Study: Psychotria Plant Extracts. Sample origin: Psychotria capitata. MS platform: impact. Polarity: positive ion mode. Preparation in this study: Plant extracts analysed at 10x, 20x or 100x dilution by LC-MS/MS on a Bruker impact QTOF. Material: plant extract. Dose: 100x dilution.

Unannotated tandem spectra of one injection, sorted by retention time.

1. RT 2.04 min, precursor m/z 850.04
175.98 95
221.95 103
315.44 122
451.96 113
500.00 160
523.97 126
563.97 128
655.98 109
675.97 229
708.91 103
808.00 999
808.08 95
809.00 304
809.98 113

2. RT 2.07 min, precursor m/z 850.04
101.70 81
119.77 87
245.94 125
254.98 84
355.06 86
431.95 94
451.95 97
513.97 81
543.95 79
547.98 91
563.97 117
675.98 173
808.00 999
809.00 207

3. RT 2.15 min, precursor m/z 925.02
319.93 17
321.93 29
433.94 31
453.94 30
545.97 32
565.96 58
657.97 24
677.98 75
678.97 39
679.96 17
789.99 129
790.99 32
922.01 999
923.01 395

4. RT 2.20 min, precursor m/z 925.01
321.93 16
433.94 13
453.95 13
543.97 26
565.96 36
566.95 21
675.98 13
677.97 88
678.98 22
789.99 120
790.99 27
921.82 14
922.01 999
923.01 349

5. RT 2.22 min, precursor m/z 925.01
247.93 25
321.93 38
453.95 35
545.96 30
565.96 65
566.96 31
657.97 22
677.98 138
789.99 121
790.99 39
808.00 18
922.01 999
923.01 420
925.00 18

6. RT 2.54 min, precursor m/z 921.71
321.93 23
413.94 11
433.95 13
453.95 24
545.96 16
565.96 36
657.97 9
677.97 62
678.97 13
789.99 103
790.99 27
808.00 9
921.88 12
922.01 999

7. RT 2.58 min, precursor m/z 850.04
100.37 84
155.99 80
257.96 92
299.93 90
328.97 128
337.95 87
440.96 85
451.95 102
543.97 162
569.72 80
675.98 232
676.97 128
808.00 999
809.01 341

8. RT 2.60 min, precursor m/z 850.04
155.99 102
175.99 166
223.00 108
232.92 99
319.95 104
431.95 128
454.93 102
563.98 117
587.92 99
655.98 122
675.98 210
808.00 999
809.02 126
809.97 100

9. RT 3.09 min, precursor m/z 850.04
164.96 118
236.97 99
282.08 97
299.93 114
319.93 141
339.58 139
366.99 133
543.97 133
563.97 141
577.92 103
656.98 112
675.98 175
808.00 999
809.00 240

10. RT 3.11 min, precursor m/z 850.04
175.99 131
237.95 161
246.35 120
319.94 120
339.94 100
349.99 98
354.41 98
563.95 109
655.96 103
675.98 197
694.33 115
807.61 100
808.00 999
809.00 334

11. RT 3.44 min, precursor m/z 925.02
229.92 27
250.91 20
321.93 28
433.94 32
453.95 26
565.96 52
566.95 23
675.99 19
677.98 89
678.97 30
789.99 117
791.00 41
922.01 999
923.01 430

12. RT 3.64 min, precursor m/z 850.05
106.97 100
237.12 98
242.73 98
317.68 104
339.96 118
411.92 133
412.92 116
452.97 120
471.96 191
636.43 98
655.97 164
675.99 347
808.00 999
809.00 220
